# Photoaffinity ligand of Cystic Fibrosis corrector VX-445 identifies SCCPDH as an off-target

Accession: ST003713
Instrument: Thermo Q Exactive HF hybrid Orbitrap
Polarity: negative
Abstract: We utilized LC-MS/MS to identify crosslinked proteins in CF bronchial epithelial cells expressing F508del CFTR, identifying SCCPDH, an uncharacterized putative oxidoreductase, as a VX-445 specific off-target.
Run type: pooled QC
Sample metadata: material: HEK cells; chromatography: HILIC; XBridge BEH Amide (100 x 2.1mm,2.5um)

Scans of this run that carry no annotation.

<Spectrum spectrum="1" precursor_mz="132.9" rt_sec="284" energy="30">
<productMz>132.9 87.9 57.2</productMz>
<relInt>1.00 0.02 0.01</relInt>
</Spectrum>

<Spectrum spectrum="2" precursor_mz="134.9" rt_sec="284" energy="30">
<productMz>134.9 70.2 103.6 73.5 110.1</productMz>
<relInt>1.00 0.02 0.02 0.02 0.02</relInt>
</Spectrum>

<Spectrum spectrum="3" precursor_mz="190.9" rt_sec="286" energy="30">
<productMz>102.9 146.9 171.0 143.0 59.0 90.5 59.7 87.9 114.6 180.2 50.7 63.8 51.8</productMz>
<relInt>1.00 0.20 0.18 0.13 0.09 0.06 0.06 0.06 0.06 0.05 0.05 0.05 0.05</relInt>
</Spectrum>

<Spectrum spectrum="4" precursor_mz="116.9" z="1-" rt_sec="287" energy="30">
<productMz>116.9 99.9 64.0 54.5 55.5 60.4</productMz>
<relInt>1.00 0.25 0.03 0.03 0.03 0.02</relInt>
</Spectrum>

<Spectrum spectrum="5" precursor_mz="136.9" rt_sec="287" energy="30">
<productMz>136.9 108.9 93.5 137.0 63.2 131.0 101.3 82.0</productMz>
<relInt>1.00 0.06 0.06 0.05 0.05 0.05 0.04 0.04</relInt>
</Spectrum>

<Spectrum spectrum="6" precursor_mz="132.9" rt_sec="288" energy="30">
<productMz>132.9 122.1 52.5 99.3 76.1 82.1</productMz>
<relInt>1.00 0.02 0.02 0.02 0.02 0.02</relInt>
</Spectrum>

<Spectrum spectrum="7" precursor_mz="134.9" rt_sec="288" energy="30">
<productMz>134.9 80.7 55.1 79.8 58.0 56.5 75.4</productMz>
<relInt>1.00 0.02 0.02 0.02 0.02 0.02 0.02</relInt>
</Spectrum>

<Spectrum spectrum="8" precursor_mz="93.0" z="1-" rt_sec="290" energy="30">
<productMz>93.0 93.0 65.0 57.7 86.8 58.9 82.8 55.1</productMz>
<relInt>1.00 0.30 0.19 0.12 0.11 0.10 0.10 0.09</relInt>
</Spectrum>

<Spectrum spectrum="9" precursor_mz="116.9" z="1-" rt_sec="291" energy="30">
<productMz>116.9 99.9 117.0 57.7</productMz>
<relInt>1.00 0.26 0.04 0.03</relInt>
</Spectrum>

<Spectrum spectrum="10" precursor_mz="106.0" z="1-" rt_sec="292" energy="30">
<productMz>106.0 65.0 66.0 92.0 75.5</productMz>
<relInt>1.00 0.99 0.99 0.49 0.44</relInt>
</Spectrum>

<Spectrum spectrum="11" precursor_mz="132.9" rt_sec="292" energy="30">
<productMz>132.9 55.9 103.2 104.9 54.6 55.9</productMz>
<relInt>1.00 0.05 0.05 0.04 0.04 0.04</relInt>
</Spectrum>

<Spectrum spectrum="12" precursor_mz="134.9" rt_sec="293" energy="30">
<productMz>134.9 94.3 119.8 79.9 56.1 112.7 95.3</productMz>
<relInt>1.00 0.04 0.04 0.04 0.04 0.04 0.03</relInt>
</Spectrum>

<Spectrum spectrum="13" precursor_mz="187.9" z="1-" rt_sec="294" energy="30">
<productMz>99.9 115.9 116.9 102.1 143.0 107.6 168.4 53.0 54.4 59.1 59.3 80.8</productMz>
<relInt>1.00 0.61 0.27 0.19 0.19 0.18 0.15 0.14 0.14 0.13 0.13 0.13</relInt>
</Spectrum>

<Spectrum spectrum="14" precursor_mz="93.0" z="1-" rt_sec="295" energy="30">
<productMz>93.0 93.0 65.0 55.2</productMz>
<relInt>1.00 0.24 0.14 0.07</relInt>
</Spectrum>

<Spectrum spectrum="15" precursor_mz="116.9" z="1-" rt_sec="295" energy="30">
<productMz>116.9 99.9 78.7 117.0 94.4 52.4 60.7</productMz>
<relInt>1.00 0.26 0.03 0.02 0.02 0.02 0.02</relInt>
</Spectrum>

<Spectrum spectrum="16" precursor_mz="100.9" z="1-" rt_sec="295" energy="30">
<productMz>100.9 91.2 54.0 68.1</productMz>
<relInt>1.00 0.24 0.21 0.20</relInt>
</Spectrum>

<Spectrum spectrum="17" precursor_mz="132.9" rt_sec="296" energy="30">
<productMz>132.9 84.2 124.3 83.1 97.7 99.3 115.9 51.5 86.9</productMz>
<relInt>1.00 0.04 0.03 0.03 0.03 0.03 0.03 0.03 0.03</relInt>
</Spectrum>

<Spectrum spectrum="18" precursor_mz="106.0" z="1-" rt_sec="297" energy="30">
<productMz>106.0 65.0 66.0 64.8 73.5 76.6 81.1</productMz>
<relInt>1.00 0.87 0.53 0.44 0.41 0.39 0.36</relInt>
</Spectrum>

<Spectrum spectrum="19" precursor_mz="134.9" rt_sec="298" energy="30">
<productMz>134.9 134.9 95.0 55.3 59.3 67.0</productMz>
<relInt>1.00 0.04 0.04 0.03 0.03 0.03</relInt>
</Spectrum>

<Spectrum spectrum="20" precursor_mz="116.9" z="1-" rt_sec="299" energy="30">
<productMz>116.9 99.9 54.0 79.3 52.2</productMz>
<relInt>1.00 0.25 0.02 0.02 0.02</relInt>
</Spectrum>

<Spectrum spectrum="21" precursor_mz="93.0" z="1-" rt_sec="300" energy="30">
<productMz>93.0 93.0 65.0 61.6 76.4</productMz>
<relInt>1.00 0.34 0.23 0.10 0.10</relInt>
</Spectrum>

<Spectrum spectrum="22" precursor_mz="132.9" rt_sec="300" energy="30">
<productMz>132.9 83.0 92.0 61.3 63.7</productMz>
<relInt>1.00 0.03 0.03 0.03 0.02</relInt>
</Spectrum>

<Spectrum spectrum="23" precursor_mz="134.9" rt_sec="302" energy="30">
<productMz>134.9 95.0 90.7 97.1 123.0 114.2 98.2</productMz>
<relInt>1.00 0.03 0.03 0.03 0.03 0.03 0.02</relInt>
</Spectrum>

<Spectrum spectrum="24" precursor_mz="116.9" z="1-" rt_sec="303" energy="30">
<productMz>116.9 99.9 56.9 67.6 78.8</productMz>
<relInt>1.00 0.25 0.03 0.03 0.03</relInt>
</Spectrum>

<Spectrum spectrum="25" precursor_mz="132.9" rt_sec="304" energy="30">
<productMz>132.9 100.9 50.6</productMz>
<relInt>1.00 0.03 0.02</relInt>
</Spectrum>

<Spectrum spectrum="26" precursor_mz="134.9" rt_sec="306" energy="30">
<productMz>134.9 134.9 114.9 51.3 53.7 67.4 57.2</productMz>
<relInt>1.00 0.04 0.02 0.02 0.02 0.02 0.02</relInt>
</Spectrum>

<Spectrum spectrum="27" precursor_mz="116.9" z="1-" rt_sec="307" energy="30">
<productMz>116.9 99.9 104.9 117.0 107.4 77.1</productMz>
<relInt>1.00 0.23 0.03 0.02 0.02 0.02</relInt>
</Spectrum>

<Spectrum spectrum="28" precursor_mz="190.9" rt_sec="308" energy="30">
<productMz>102.9 146.9 171.0 143.0 191.0 105.0 133.3 56.3</productMz>
<relInt>1.00 0.19 0.16 0.14 0.09 0.07 0.05 0.05</relInt>
</Spectrum>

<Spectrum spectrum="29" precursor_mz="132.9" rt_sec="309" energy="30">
<productMz>132.9 69.9 60.7 90.7 53.0 64.7 86.0</productMz>
<relInt>1.00 0.02 0.02 0.02 0.02 0.02 0.02</relInt>
</Spectrum>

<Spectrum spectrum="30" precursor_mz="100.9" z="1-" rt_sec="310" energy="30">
<productMz>99.9 100.9 100.9 101.0</productMz>
<relInt>1.00 0.82 0.22 0.15</relInt>
</Spectrum>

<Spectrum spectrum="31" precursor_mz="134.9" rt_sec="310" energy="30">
<productMz>134.9 135.1 61.3 64.4</productMz>
<relInt>1.00 0.02 0.02 0.01</relInt>
</Spectrum>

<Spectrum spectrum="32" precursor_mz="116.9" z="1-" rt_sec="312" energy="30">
<productMz>116.9 99.9 79.4 55.7 94.7 87.9 71.2 75.3 71.4</productMz>
<relInt>1.00 0.23 0.02 0.02 0.02 0.02 0.02 0.02 0.02</relInt>
</Spectrum>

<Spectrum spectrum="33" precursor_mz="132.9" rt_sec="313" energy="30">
<productMz>132.9 65.1 91.6 116.5 53.7</productMz>
<relInt>1.00 0.02 0.02 0.02 0.02</relInt>
</Spectrum>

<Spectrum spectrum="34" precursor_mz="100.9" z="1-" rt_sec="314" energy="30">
<productMz>100.9 101.0 100.9 62.3 100.9 53.5 84.1</productMz>
<relInt>1.00 0.34 0.22 0.16 0.15 0.14 0.14</relInt>
</Spectrum>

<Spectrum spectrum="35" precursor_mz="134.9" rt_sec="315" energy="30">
<productMz>134.9 134.9 101.1 72.2 129.9</productMz>
<relInt>1.00 0.05 0.02 0.02 0.02</relInt>
</Spectrum>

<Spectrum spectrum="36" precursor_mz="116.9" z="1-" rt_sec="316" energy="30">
<productMz>116.9 99.9 114.7 71.4 107.1 117.0 69.1 51.3 54.0</productMz>
<relInt>1.00 0.25 0.02 0.02 0.02 0.02 0.02 0.02 0.02</relInt>
</Spectrum>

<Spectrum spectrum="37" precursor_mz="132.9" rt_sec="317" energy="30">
<productMz>132.9 113.4 70.3 117.8 70.8</productMz>
<relInt>1.00 0.04 0.03 0.03 0.03</relInt>
</Spectrum>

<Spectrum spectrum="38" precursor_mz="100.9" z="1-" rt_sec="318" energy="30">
<productMz>100.9 100.9 85.6 63.4</productMz>
<relInt>1.00 0.11 0.11 0.09</relInt>
</Spectrum>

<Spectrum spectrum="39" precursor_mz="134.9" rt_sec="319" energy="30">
<productMz>134.9 134.9 54.6 66.0 124.9 56.1 54.5</productMz>
<relInt>1.00 0.04 0.03 0.03 0.03 0.03 0.03</relInt>
</Spectrum>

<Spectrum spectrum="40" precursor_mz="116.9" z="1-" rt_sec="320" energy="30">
<productMz>116.9 99.9 59.2 66.4 99.5 117.0 53.5</productMz>
<relInt>1.00 0.24 0.02 0.02 0.02 0.02 0.02</relInt>
</Spectrum>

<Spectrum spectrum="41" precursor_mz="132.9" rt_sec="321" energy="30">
<productMz>132.9 84.4 113.6 72.5 66.8</productMz>
<relInt>1.00 0.04 0.04 0.03 0.03</relInt>
</Spectrum>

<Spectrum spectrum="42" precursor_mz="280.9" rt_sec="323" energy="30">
<productMz>113.0 210.4 281.0 131.3 276.4 241.0 241.0 138.8 52.1 82.3 81.3</productMz>
<relInt>1.00 0.28 0.16 0.14 0.14 0.14 0.13 0.12 0.12 0.12 0.11</relInt>
</Spectrum>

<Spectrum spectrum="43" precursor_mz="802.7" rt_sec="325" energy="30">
<productMz>129.0 296.9 298.9 131.0 212.9 380.8 382.8 325.5 492.0 79.1 378.7 345.5 169.5</productMz>
<relInt>1.00 0.54 0.18 0.15 0.13 0.11 0.09 0.08 0.07 0.07 0.06 0.06 0.06</relInt>
</Spectrum>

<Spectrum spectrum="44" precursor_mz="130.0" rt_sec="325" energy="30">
<productMz>130.1 124.0 59.4 104.5 123.3 90.9</productMz>
<relInt>1.00 0.93 0.80 0.75 0.73 0.69</relInt>
</Spectrum>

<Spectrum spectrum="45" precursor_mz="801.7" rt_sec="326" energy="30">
<productMz>129.0 296.9 380.8 130.0 223.5 619.6 322.4</productMz>
<relInt>1.00 0.22 0.14 0.11 0.11 0.11 0.10</relInt>
</Spectrum>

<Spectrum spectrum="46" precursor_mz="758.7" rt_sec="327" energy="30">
<productMz>129.0 221.4 55.2 69.8 123.9 369.0 94.6 59.4 52.8</productMz>
<relInt>1.00 0.33 0.31 0.30 0.29 0.29 0.26 0.25 0.25</relInt>
</Spectrum>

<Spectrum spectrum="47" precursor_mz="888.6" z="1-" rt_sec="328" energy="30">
<productMz>129.0 208.3 298.9 296.9 382.8 380.8 173.8 359.5 116.1 183.3 83.8 66.0 147.7 73.4</productMz>
<relInt>1.00 0.55 0.34 0.33 0.28 0.25 0.18 0.17 0.16 0.16 0.15 0.15 0.15 0.15</relInt>
</Spectrum>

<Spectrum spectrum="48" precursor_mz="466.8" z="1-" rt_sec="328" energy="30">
<productMz>129.0 131.0 354.2 73.6 54.6 106.0 101.3 113.8 79.7 269.2 101.1 135.7 50.1</productMz>
<relInt>1.00 0.18 0.13 0.12 0.12 0.11 0.11 0.11 0.11 0.11 0.11 0.11 0.10</relInt>
</Spectrum>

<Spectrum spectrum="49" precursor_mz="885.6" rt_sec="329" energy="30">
<productMz>129.0 296.9 303.3 380.8 303.4 109.1 405.0 162.3 102.9</productMz>
<relInt>1.00 0.21 0.18 0.16 0.12 0.11 0.11 0.10 0.10</relInt>
</Spectrum>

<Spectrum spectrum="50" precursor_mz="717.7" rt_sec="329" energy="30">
<productMz>129.0 297.9 297.4 107.8 372.4 131.6 86.8 73.1</productMz>
<relInt>1.00 0.47 0.41 0.38 0.38 0.36 0.35 0.34</relInt>
</Spectrum>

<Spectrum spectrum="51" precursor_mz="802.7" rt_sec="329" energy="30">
<productMz>129.0 296.9 298.9 380.8 131.0 382.8 212.9 303.4 114.0 447.2 218.2 71.6 88.5 297.1</productMz>
<relInt>1.00 0.43 0.22 0.15 0.11 0.08 0.07 0.06 0.05 0.05 0.05 0.05 0.05 0.05</relInt>
</Spectrum>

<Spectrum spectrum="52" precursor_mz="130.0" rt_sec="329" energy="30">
<productMz>58.8 71.5 81.6 80.1 56.5</productMz>
<relInt>1.00 0.96 0.96 0.94 0.89</relInt>
</Spectrum>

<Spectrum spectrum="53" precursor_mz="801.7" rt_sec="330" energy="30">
<productMz>129.0 296.9 303.3 425.7 414.7 352.0 497.0 65.3 395.4 97.1 400.8 61.2 113.1</productMz>
<relInt>1.00 0.42 0.26 0.15 0.13 0.13 0.12 0.12 0.12 0.12 0.12 0.11 0.11</relInt>
</Spectrum>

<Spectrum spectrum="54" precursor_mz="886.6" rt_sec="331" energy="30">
<productMz>129.0 296.9 380.8 212.9 688.2 298.9 131.0 382.8 92.1 884.7 594.2 281.4 670.8 205.6</productMz>
<relInt>1.00 0.49 0.21 0.12 0.10 0.10 0.10 0.09 0.09 0.09 0.09 0.09 0.09 0.08</relInt>
</Spectrum>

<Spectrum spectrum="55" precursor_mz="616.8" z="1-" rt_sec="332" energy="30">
<productMz>113.0 129.0 210.4 196.9 280.9 605.7 570.6 251.5 66.0 53.2 139.9 65.2</productMz>
<relInt>1.00 0.29 0.28 0.21 0.21 0.12 0.12 0.12 0.11 0.11 0.10 0.09</relInt>
</Spectrum>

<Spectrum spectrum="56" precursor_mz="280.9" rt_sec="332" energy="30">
<productMz>113.0 281.0 241.0 245.9 73.1 121.2 179.5 104.6 195.9 129.0 79.1 102.5</productMz>
<relInt>1.00 0.16 0.12 0.11 0.11 0.10 0.10 0.10 0.10 0.10 0.09 0.09</relInt>
</Spectrum>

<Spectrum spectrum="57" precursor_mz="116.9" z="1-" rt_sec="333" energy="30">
<productMz>116.9 99.9 83.8 84.3 57.9 95.3 87.9 52.6 78.2 54.8</productMz>
<relInt>1.00 0.31 0.05 0.05 0.05 0.05 0.05 0.05 0.04 0.04</relInt>
</Spectrum>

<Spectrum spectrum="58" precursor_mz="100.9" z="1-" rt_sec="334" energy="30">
<productMz>100.9 101.0 98.6 55.5 60.9</productMz>
<relInt>1.00 0.17 0.12 0.12 0.11</relInt>
</Spectrum>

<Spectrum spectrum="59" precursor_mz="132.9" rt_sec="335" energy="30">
<productMz>132.9 129.6 79.3 73.3 130.3 100.6 74.7 51.1</productMz>
<relInt>1.00 0.04 0.04 0.04 0.04 0.04 0.04 0.04</relInt>
</Spectrum>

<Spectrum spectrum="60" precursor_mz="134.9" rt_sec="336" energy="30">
<productMz>134.9 124.6 91.1 90.7 55.7 105.0</productMz>
<relInt>1.00 0.04 0.04 0.04 0.03 0.03</relInt>
</Spectrum>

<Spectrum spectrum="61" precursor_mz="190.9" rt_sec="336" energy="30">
<productMz>102.9 146.9 171.0 59.0 76.4 162.9 79.5 77.3 93.9 61.6 55.1</productMz>
<relInt>1.00 0.26 0.15 0.09 0.06 0.06 0.06 0.06 0.05 0.05 0.05</relInt>
</Spectrum>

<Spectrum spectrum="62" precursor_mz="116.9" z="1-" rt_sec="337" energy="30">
<productMz>116.9 99.9 74.6</productMz>
<relInt>1.00 0.27 0.02</relInt>
</Spectrum>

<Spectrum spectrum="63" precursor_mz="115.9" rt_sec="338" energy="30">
<productMz>99.9 89.0 116.0 101.1 58.8 90.5</productMz>
<relInt>1.00 0.91 0.87 0.37 0.32 0.30</relInt>
</Spectrum>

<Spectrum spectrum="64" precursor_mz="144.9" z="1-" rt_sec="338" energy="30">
<productMz>68.1 60.8</productMz>
<relInt>1.00 0.92</relInt>
</Spectrum>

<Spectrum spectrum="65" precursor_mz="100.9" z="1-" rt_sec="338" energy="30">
<productMz>100.9 100.9 101.0 100.9 84.7 56.2 71.0 84.2 52.8 99.4</productMz>
<relInt>1.00 0.13 0.11 0.10 0.09 0.09 0.09 0.09 0.08 0.08</relInt>
</Spectrum>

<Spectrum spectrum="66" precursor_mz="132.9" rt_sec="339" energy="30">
<productMz>132.9 122.7 72.8 111.3 86.7 56.2 91.5</productMz>
<relInt>1.00 0.04 0.03 0.03 0.03 0.03 0.03</relInt>
</Spectrum>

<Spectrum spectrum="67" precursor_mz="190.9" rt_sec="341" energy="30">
<productMz>102.9 146.9 171.0 143.0 59.0 87.9 185.9 191.0 103.1 113.1 132.0 134.8 85.8 52.0</productMz>
<relInt>1.00 0.19 0.13 0.09 0.07 0.07 0.06 0.06 0.06 0.05 0.05 0.05 0.05 0.04</relInt>
</Spectrum>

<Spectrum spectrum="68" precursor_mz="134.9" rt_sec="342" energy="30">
<productMz>134.9 134.9 91.5 84.1 115.4 135.1 67.2 50.5 100.6 73.1 53.3</productMz>
<relInt>1.00 0.13 0.04 0.04 0.04 0.04 0.04 0.04 0.04 0.03 0.03</relInt>
</Spectrum>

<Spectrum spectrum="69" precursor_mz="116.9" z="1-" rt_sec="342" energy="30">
<productMz>116.9 99.9 67.3 53.9 94.5 64.9 63.1 64.1</productMz>
<relInt>1.00 0.25 0.02 0.02 0.02 0.02 0.02 0.02</relInt>
</Spectrum>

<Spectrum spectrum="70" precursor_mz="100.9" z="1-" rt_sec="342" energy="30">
<productMz>100.9 100.9 101.0 80.5 59.8 88.4 68.8 68.0 53.8</productMz>
<relInt>1.00 0.19 0.13 0.13 0.12 0.12 0.11 0.11 0.11</relInt>
</Spectrum>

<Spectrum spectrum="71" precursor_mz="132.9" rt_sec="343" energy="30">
<productMz>132.9 73.5 74.9 76.1 104.6 96.1 53.6</productMz>
<relInt>1.00 0.03 0.03 0.03 0.02 0.02 0.02</relInt>
</Spectrum>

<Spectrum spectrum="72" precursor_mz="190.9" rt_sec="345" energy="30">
<productMz>102.9 146.9 171.0 87.9 191.0 59.0 105.0 133.7 92.0</productMz>
<relInt>1.00 0.24 0.13 0.10 0.09 0.06 0.06 0.06 0.05</relInt>
</Spectrum>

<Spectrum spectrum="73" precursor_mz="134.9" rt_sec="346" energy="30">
<productMz>134.9 134.9 113.5 131.0 100.7 98.4</productMz>
<relInt>1.00 0.08 0.04 0.04 0.03 0.03</relInt>
</Spectrum>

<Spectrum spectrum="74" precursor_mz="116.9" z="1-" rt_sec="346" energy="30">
<productMz>116.9 99.9 67.4 82.2 72.8 112.3</productMz>
<relInt>1.00 0.30 0.02 0.02 0.02 0.02</relInt>
</Spectrum>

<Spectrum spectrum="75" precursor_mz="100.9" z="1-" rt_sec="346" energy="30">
<productMz>100.9 101.0 61.5 56.7 73.3 89.6 69.2 62.1 67.5</productMz>
<relInt>1.00 0.17 0.10 0.10 0.10 0.09 0.09 0.09 0.08</relInt>
</Spectrum>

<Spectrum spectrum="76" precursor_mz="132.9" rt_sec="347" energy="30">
<productMz>132.9 58.2 71.0 77.4</productMz>
<relInt>1.00 0.03 0.02 0.02</relInt>
</Spectrum>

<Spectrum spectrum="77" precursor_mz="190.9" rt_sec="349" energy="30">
<productMz>102.9 146.9 171.0 96.1 87.9 143.0 57.9 112.3 89.2 156.2 169.5 56.6 118.3 56.6</productMz>
<relInt>1.00 0.20 0.09 0.05 0.05 0.05 0.05 0.05 0.04 0.04 0.04 0.04 0.04 0.04</relInt>
</Spectrum>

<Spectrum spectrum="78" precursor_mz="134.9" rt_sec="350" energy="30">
<productMz>134.9 134.9 97.4 118.4 98.9 62.4 66.7 63.2</productMz>
<relInt>1.00 0.04 0.02 0.02 0.02 0.02 0.02 0.02</relInt>
</Spectrum>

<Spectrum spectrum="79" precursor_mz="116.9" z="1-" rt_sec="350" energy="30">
<productMz>116.9 99.9 89.3 90.0 96.3 95.8</productMz>
<relInt>1.00 0.28 0.02 0.02 0.02 0.02</relInt>
</Spectrum>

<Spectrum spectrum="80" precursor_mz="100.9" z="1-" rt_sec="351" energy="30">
<productMz>100.9 100.9 68.2 57.6 68.9 60.0</productMz>
<relInt>1.00 0.20 0.13 0.12 0.12 0.12</relInt>
</Spectrum>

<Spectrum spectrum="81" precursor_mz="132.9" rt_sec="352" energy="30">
<productMz>132.9 92.9 77.3 59.7 60.4 63.7 56.3 66.4</productMz>
<relInt>1.00 0.02 0.02 0.02 0.02 0.02 0.02 0.02</relInt>
</Spectrum>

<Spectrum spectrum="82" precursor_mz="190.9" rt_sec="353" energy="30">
<productMz>102.9 146.9 59.0 87.9 143.0 105.0 171.0 191.0</productMz>
<relInt>1.00 0.19 0.10 0.07 0.07 0.06 0.06 0.05</relInt>
</Spectrum>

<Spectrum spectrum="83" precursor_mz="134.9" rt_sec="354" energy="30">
<productMz>134.9 134.9 124.6 106.0 51.8 114.6</productMz>
<relInt>1.00 0.05 0.03 0.02 0.02 0.02</relInt>
</Spectrum>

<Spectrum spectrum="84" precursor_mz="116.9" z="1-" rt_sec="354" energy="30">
<productMz>116.9 99.9 56.3 56.1 93.5 109.9 75.2</productMz>
<relInt>1.00 0.21 0.02 0.02 0.02 0.02 0.02</relInt>
</Spectrum>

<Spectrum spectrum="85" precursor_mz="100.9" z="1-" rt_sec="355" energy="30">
<productMz>100.9 100.9 101.0 100.9 66.1 57.3 80.5 63.6 73.4 58.2 55.3 94.4</productMz>
<relInt>1.00 0.18 0.13 0.12 0.10 0.10 0.10 0.10 0.10 0.10 0.10 0.10</relInt>
</Spectrum>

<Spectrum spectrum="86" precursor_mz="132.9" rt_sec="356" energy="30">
<productMz>132.9 75.7 129.4 126.3 71.3 51.9 64.1 109.3</productMz>
<relInt>1.00 0.03 0.03 0.03 0.03 0.03 0.03 0.03</relInt>
</Spectrum>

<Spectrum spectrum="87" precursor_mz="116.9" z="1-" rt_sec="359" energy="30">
<productMz>116.9 99.9 117.0 95.1 69.9 67.6</productMz>
<relInt>1.00 0.23 0.02 0.02 0.01 0.01</relInt>
</Spectrum>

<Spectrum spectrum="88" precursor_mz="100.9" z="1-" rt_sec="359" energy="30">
<productMz>100.9 89.1 93.0 69.2</productMz>
<relInt>1.00 0.10 0.10 0.10</relInt>
</Spectrum>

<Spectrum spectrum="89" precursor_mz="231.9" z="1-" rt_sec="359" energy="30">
<productMz>115.9 99.9 187.9 175.9 56.8 52.6 116.9 162.9 142.0 53.2 58.9 126.6 139.3 123.8</productMz>
<relInt>1.00 0.85 0.50 0.41 0.40 0.40 0.39 0.37 0.37 0.36 0.36 0.35 0.35 0.33</relInt>
</Spectrum>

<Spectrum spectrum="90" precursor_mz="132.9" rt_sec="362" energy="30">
<productMz>132.9 131.3 60.3 85.9 86.3 50.3 70.7 65.3 87.6 70.1</productMz>
<relInt>1.00 0.06 0.05 0.05 0.05 0.04 0.04 0.04 0.04 0.04</relInt>
</Spectrum>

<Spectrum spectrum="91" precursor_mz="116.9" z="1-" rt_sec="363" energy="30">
<productMz>116.9 99.9 68.1 96.7 64.0 76.5 87.8 59.2 65.1</productMz>
<relInt>1.00 0.24 0.02 0.02 0.02 0.02 0.02 0.02 0.02</relInt>
</Spectrum>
